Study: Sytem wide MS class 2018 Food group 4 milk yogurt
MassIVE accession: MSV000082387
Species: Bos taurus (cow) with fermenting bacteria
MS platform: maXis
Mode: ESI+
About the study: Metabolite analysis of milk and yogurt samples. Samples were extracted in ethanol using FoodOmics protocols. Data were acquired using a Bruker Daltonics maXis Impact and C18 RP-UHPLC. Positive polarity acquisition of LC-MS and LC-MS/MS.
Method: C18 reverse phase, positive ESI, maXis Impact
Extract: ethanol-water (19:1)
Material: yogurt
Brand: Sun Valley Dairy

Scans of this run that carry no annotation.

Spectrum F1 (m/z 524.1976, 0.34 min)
119.0494,64; 123.0446,128; 136.0759,543; 137.0797,66; 147.0441,85; 165.0550,541; 166.0578,77; 182.0814,537; 183.0836,77; 273.0943,999; 274.0993,104; 275.1077,64

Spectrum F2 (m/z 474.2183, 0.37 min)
86.0976,520; 132.1020,999; 133.1055,102; 145.0492,62

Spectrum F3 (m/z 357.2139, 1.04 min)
70.0669,85; 84.0823,277; 86.0978,677; 87.1006,57; 129.1015,899; 141.1030,50; 183.1106,156; 184.1094,227; 198.1214,91; 199.1786,71; 200.1424,54; 208.1124,116; 209.0916,664; 209.1339,56; 210.0944,103; 211.1015,67; 226.1190,444; 226.1565,61; 227.1227,65; 243.1437,147; 245.1128,999; 246.1170,97

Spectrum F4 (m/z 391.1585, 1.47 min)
150.0930,53; 155.0814,39; 182.0968,38; 212.1274,52; 216.1239,48; 229.1052,54; 230.1378,165; 310.1559,44; 355.1909,39; 357.2041,67; 391.1575,999

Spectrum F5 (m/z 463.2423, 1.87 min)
84.0460,54; 119.0500,129; 129.1023,312; 136.0754,999; 137.0796,76; 146.0914,55; 181.0982,67; 211.1202,58; 215.1389,155; 239.1528,115; 240.1378,222; 292.1309,57; 299.1369,103; 351.1689,49; 367.2118,69

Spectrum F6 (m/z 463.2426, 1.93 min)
91.0558,41; 119.0500,61; 129.1025,270; 136.0758,999; 137.0782,73; 181.0988,84; 215.1396,201; 239.1194,57; 239.1521,74; 240.1359,60; 275.1031,52; 292.1276,75; 299.1414,101; 343.2362,48

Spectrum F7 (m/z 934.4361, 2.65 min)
181.0972,79; 199.1087,97; 264.1354,68; 282.1449,217; 300.1575,178; 302.1331,98; 369.1808,73; 401.2050,125; 411.1901,126; 429.1984,315; 430.2018,70; 452.2142,86; 470.2256,163; 472.2374,65; 482.2233,76; 500.2354,451; 501.2409,148; 548.2569,79; 581.2587,112; 582.2972,65; 599.2701,271; 600.2690,85; 600.3047,86; 617.2749,151; 652.2896,156; 670.3040,265; 671.3102,150; 688.3131,449; 689.3170,150; 746.3578,575; 747.3571,273; 769.3697,195; 770.3729,115; 787.3813,443; 788.3865,164; 934.4357,999

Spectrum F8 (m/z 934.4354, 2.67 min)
199.1088,138; 268.1299,85; 282.1441,272; 300.1590,122; 302.1350,149; 387.1888,97; 401.2029,167; 411.1902,113; 429.1973,349; 452.2141,100; 470.2228,289; 488.2343,81; 500.2342,440; 501.2354,122; 548.2574,146; 581.2559,201; 599.2693,342; 599.3016,359; 600.2968,122; 617.2764,276; 618.2888,84; 652.2922,218; 653.2938,104; 670.3046,377; 671.3094,169; 688.3133,543; 689.3168,179; 746.3574,801; 747.3581,278; 751.3636,123; 752.3586,85; 769.3683,318; 770.3692,130; 787.3835,462; 788.3879,217; 934.4357,999

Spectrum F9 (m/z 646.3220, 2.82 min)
155.0820,131; 172.1109,66; 175.1180,137; 226.1148,78; 244.0945,134; 255.1419,59; 257.1247,40; 269.1227,46; 271.1771,53; 311.1793,69; 312.1586,50; 340.1617,55; 357.1776,75; 383.2021,43; 405.7038,54; 411.2050,58; 482.2373,70; 518.2595,46; 518.7649,56; 527.2950,441; 528.2938,132; 644.3689,999; 646.3263,41

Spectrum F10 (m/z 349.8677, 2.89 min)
72.0826,105; 84.0825,147; 104.0536,98; 110.0724,56; 129.1026,999; 130.1066,79; 155.1172,67; 183.1507,48; 189.0685,41; 216.1353,153; 347.1912,58

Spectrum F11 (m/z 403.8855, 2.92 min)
84.0822,308; 86.0981,85; 104.0550,50; 112.0856,57; 129.1024,999; 130.1091,52; 134.0568,55; 150.0920,214; 155.1176,58; 157.0952,54; 158.0942,52; 164.0695,62; 165.0689,64; 175.1189,184; 180.1031,91; 181.0989,48; 183.1544,55; 192.0703,64; 195.1130,57; 198.1142,178; 201.0913,108; 207.1187,55; 212.0755,72; 216.1253,293; 233.1322,56; 240.1363,62; 281.1305,144; 288.2085,100; 294.1073,62; 297.1882,54; 329.1533,134; 347.1947,126; 357.1489,104; 366.1493,126; 396.1619,51; 401.2883,89

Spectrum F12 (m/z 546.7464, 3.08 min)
84.0455,244; 84.0822,307; 86.0967,145; 101.0723,92; 102.0565,229; 104.0519,104; 129.0672,99; 129.1011,627; 130.0495,374; 130.1052,87; 148.0608,999; 155.0797,150; 173.0936,226; 181.0620,125; 184.1076,64; 195.1111,144; 199.0693,193; 201.0858,145; 201.1185,64; 205.0968,74; 214.1027,82; 217.0801,133; 219.0968,530; 222.1233,172; 227.0659,157; 232.1080,64; 245.0746,328; 257.1634,74; 260.1069,87; 312.1552,84; 389.1471,103; 468.2424,126; 485.2719,99; 486.2576,96; 506.2604,76; 517.2470,75

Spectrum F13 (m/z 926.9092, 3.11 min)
121.0281,54; 126.0554,43; 138.0544,45; 167.0330,130; 179.0342,61; 186.0754,71; 196.0604,40; 197.0432,134; 204.0859,152; 214.0691,41; 215.0546,55; 256.0806,106; 274.0909,999; 275.0936,126; 292.1011,342; 293.1057,41; 329.1806,165; 428.2502,103; 478.2491,45; 495.1791,45; 529.2972,87; 598.3161,48; 699.3662,53; 752.3940,57; 770.4008,65; 771.4067,52; 788.4104,92; 789.4202,47; 905.4907,230; 906.4921,121

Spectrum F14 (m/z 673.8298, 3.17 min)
130.0490,106; 147.0759,283; 230.1132,46; 231.0969,44; 233.1281,119; 235.1162,43; 244.1283,999; 245.1305,154; 246.1308,50; 248.1225,200; 261.1223,98; 316.1650,65; 322.1401,43; 352.1465,40; 358.1714,47; 407.1961,40; 504.2429,216; 572.2767,44; 602.2931,61; 631.8098,76; 632.3143,52; 638.3110,45; 646.8130,113; 647.3176,96; 655.8195,46; 656.3235,78

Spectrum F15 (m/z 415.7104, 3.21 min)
70.0664,98; 84.0454,118; 84.0825,42; 101.0707,45; 104.0533,43; 110.0720,43; 112.0853,112; 129.1039,46; 155.0812,47; 183.1248,102; 183.1502,62; 188.0942,71; 200.1019,132; 200.1496,136; 201.0838,84; 213.0846,125; 227.1134,125; 255.1055,166; 272.1333,999; 273.1341,141; 315.1757,584; 316.1777,77; 358.1495,63; 375.1771,361; 376.1802,152; 386.1449,60; 403.1709,399; 404.1790,75

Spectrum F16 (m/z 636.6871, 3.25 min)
70.0664,150; 86.0967,458; 129.1015,118; 133.0594,790; 157.1328,999; 158.1353,169; 171.1117,190; 181.0948,203; 185.1261,231; 187.1412,124; 199.1068,278; 226.1521,210; 231.0936,114; 246.1427,361; 294.1781,126; 323.2001,77; 427.2172,122; 444.2402,254; 445.2449,98; 468.7636,99; 493.2681,81; 519.2867,128; 519.7854,89; 574.8006,101; 575.3026,118; 583.8065,402; 584.3086,268; 584.8083,95; 591.8229,91; 618.3436,78; 626.3506,163; 626.8501,141; 632.3325,163; 632.8338,105

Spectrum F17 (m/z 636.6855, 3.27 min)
70.0668,87; 86.0972,391; 129.1011,211; 133.0593,562; 157.1323,999; 158.1350,88; 171.1116,218; 181.0956,173; 185.1272,231; 187.1419,123; 197.1255,66; 199.1051,155; 215.1362,85; 226.1534,156; 229.1160,74; 231.0945,95; 246.1418,289; 294.1782,95; 323.2039,93; 444.2434,182; 445.2457,65; 451.2977,95; 468.7570,69; 493.5982,78; 519.2890,113; 569.8096,73; 570.3115,71; 574.8012,83; 575.3044,70; 583.8058,373; 584.3082,209; 584.8087,86; 626.3445,157; 626.8528,129; 632.3306,96; 632.8337,100

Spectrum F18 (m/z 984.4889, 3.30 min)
157.0961,75; 185.0902,82; 227.1008,17; 282.1436,22; 324.1536,44; 383.1921,23; 411.1826,125; 412.1855,29; 437.2355,58; 454.2255,20; 461.2295,31; 496.2712,57; 506.2526,22; 524.2662,146; 525.2667,43; 551.2806,20; 574.3100,20; 638.3079,68; 639.3088,24; 721.3433,32; 722.3340,22; 739.3526,86; 740.3602,31; 800.4056,58; 801.4092,20; 820.4077,66; 821.4084,38; 838.4205,191; 839.4227,105; 840.4271,28; 897.4568,37; 898.4620,21; 966.4709,27; 967.4712,37; 968.4661,19; 984.4883,999

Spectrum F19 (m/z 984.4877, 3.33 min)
147.0755,20; 157.0951,69; 185.0897,83; 227.0995,29; 274.0889,27; 282.1390,30; 324.1509,48; 329.1751,22; 383.1888,21; 411.1798,137; 412.1871,28; 428.2462,18; 437.2332,75; 438.2383,21; 461.2293,40; 496.2697,54; 524.2670,164; 525.2668,47; 551.2726,28; 574.3058,30; 638.3071,100; 639.3079,31; 721.3414,32; 739.3533,101; 740.3554,48; 800.4057,48; 801.4069,38; 820.4114,78; 821.4036,41; 838.4196,232; 839.4244,102; 840.4275,30; 897.4552,43; 966.4759,29; 967.4690,41; 984.4860,999

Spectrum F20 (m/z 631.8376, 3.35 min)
86.0961,446; 102.0542,154; 115.0841,158; 129.1019,156; 133.0580,856; 157.1309,303; 198.1218,211; 226.1154,490; 229.1153,229; 231.1216,245; 244.1287,168; 246.1423,568; 266.1587,256; 331.1885,276; 339.6992,169; 355.1570,698; 381.2201,286; 394.2149,263; 395.2160,236; 395.7160,187; 436.2242,204; 445.7417,220; 451.2324,228; 454.2257,280; 459.7378,999; 460.2362,448; 460.7422,194; 472.2174,152; 509.2723,589; 509.7761,361; 547.2949,301; 564.3164,883; 565.3248,295; 565.8123,190; 566.3170,173; 631.8367,267

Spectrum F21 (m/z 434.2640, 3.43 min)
70.0666,145; 84.0811,121; 129.1010,486; 130.0488,267; 147.0747,629; 148.0773,52; 169.1321,154; 181.1308,53; 183.1467,71; 197.1264,72; 198.1226,84; 210.1576,51; 211.1423,72; 213.1574,50; 216.1318,339; 217.1345,47; 227.0994,175; 244.1265,999; 245.1302,138; 253.1526,67; 254.1481,117; 256.1619,153; 270.1783,102; 296.1570,47; 297.1887,210; 310.2094,47; 311.2061,48; 313.1826,63; 315.1995,243; 325.2188,61; 341.2523,58; 353.2149,180; 369.2451,180; 412.2520,100; 428.2831,186; 429.2849,56

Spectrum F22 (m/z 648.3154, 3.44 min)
86.0973,77; 130.0490,126; 147.0744,284; 169.1311,84; 173.1267,964; 187.1418,542; 197.1261,107; 201.1206,857; 202.1235,88; 215.1366,507; 216.1354,102; 217.0802,74; 235.0898,559; 244.1270,566; 245.1291,118; 248.1219,83; 256.1642,100; 258.1424,108; 284.1575,999; 285.1601,135; 298.1720,82; 302.1678,883; 303.1707,136; 316.1818,136; 330.1627,98; 348.1717,113; 369.2462,225; 397.2407,335; 415.2517,127; 431.2095,184; 449.2171,103; 498.2910,107; 516.2955,111; 577.2993,91; 605.2995,106; 631.3199,96

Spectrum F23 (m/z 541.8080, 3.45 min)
70.0665,63; 105.0657,67; 129.1012,147; 130.0487,126; 147.0751,417; 169.1316,40; 198.1217,46; 216.0957,196; 216.1318,181; 227.1002,101; 244.1266,999; 245.1295,130; 303.1269,80; 431.2201,50; 512.2764,86; 530.2878,161; 531.2903,44

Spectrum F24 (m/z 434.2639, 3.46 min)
70.0663,139; 84.0812,138; 129.1010,553; 130.0488,274; 147.0754,682; 169.1321,192; 181.1318,53; 183.1460,85; 185.1630,65; 197.1259,59; 198.1217,127; 210.1574,49; 211.1432,53; 213.1589,51; 216.1314,395; 217.1392,49; 227.1003,169; 228.1652,50; 244.1264,999; 245.1293,144; 253.1506,71; 254.1474,100; 256.1618,165; 267.1653,50; 270.1808,65; 296.1556,55; 297.1889,222; 313.1823,63; 315.2003,304; 316.2022,80; 341.2475,63; 353.2156,195; 369.2456,165; 400.2861,46; 412.2530,98; 428.2814,163

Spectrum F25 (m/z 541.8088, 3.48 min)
70.0666,73; 84.0812,45; 105.0655,74; 129.1014,175; 130.0489,149; 147.0747,466; 198.1218,50; 216.0959,226; 216.1317,196; 227.1008,114; 244.1269,999; 245.1294,133; 303.1260,85; 512.2768,101; 530.2885,150; 531.2917,49

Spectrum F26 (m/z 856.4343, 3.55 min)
155.0805,57; 173.1277,93; 186.1214,86; 214.1173,51; 256.1281,47; 284.1208,515; 285.1245,75; 369.2114,178; 397.2050,500; 398.2094,113; 468.2802,58; 496.2702,253; 497.2316,51; 497.2755,70; 610.3141,124; 611.3180,52; 643.3238,999; 644.3294,377; 645.3306,88; 709.3794,87; 856.4327,220

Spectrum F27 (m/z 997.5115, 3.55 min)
185.1630,42; 213.1575,45; 324.1528,106; 411.1852,45; 429.2303,43; 437.2355,99; 455.2103,46; 472.2352,54; 524.2665,55; 526.2814,50; 552.2614,56; 569.2875,999; 570.2911,296; 571.2916,49; 656.3183,207; 657.3212,70; 752.3769,66; 865.4577,154; 866.4608,72; 997.5110,452

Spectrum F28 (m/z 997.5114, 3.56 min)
185.1625,45; 324.1525,105; 411.1852,51; 429.2305,41; 437.2346,95; 472.2360,57; 524.2668,47; 526.2809,63; 552.2630,48; 569.2878,999; 570.2902,312; 571.2958,58; 656.3186,246; 657.3224,71; 752.3730,59; 865.4581,153; 866.4611,79; 997.5104,449

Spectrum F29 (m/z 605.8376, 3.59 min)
70.0670,125; 86.0966,68; 143.1162,268; 144.1203,49; 171.1105,141; 181.0932,43; 183.1481,999; 184.1509,155; 187.1435,54; 199.1068,122; 211.1425,559; 212.1427,64; 215.1370,113; 244.1267,66; 268.1635,117; 287.1323,55; 294.1804,104; 312.1902,418; 313.1915,79; 365.1960,173; 365.6976,45; 401.1765,68; 415.7195,95; 416.2204,64; 418.2022,71; 511.7834,85; 512.2760,74; 520.7848,542; 521.2884,359; 521.7902,58; 531.2785,44; 600.3376,53

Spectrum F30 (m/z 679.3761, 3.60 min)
147.0753,197; 227.0995,53; 230.1373,65; 244.1264,999; 245.1290,133; 440.2444,40; 637.3546,65; 637.8571,72; 652.3597,90; 652.8621,89
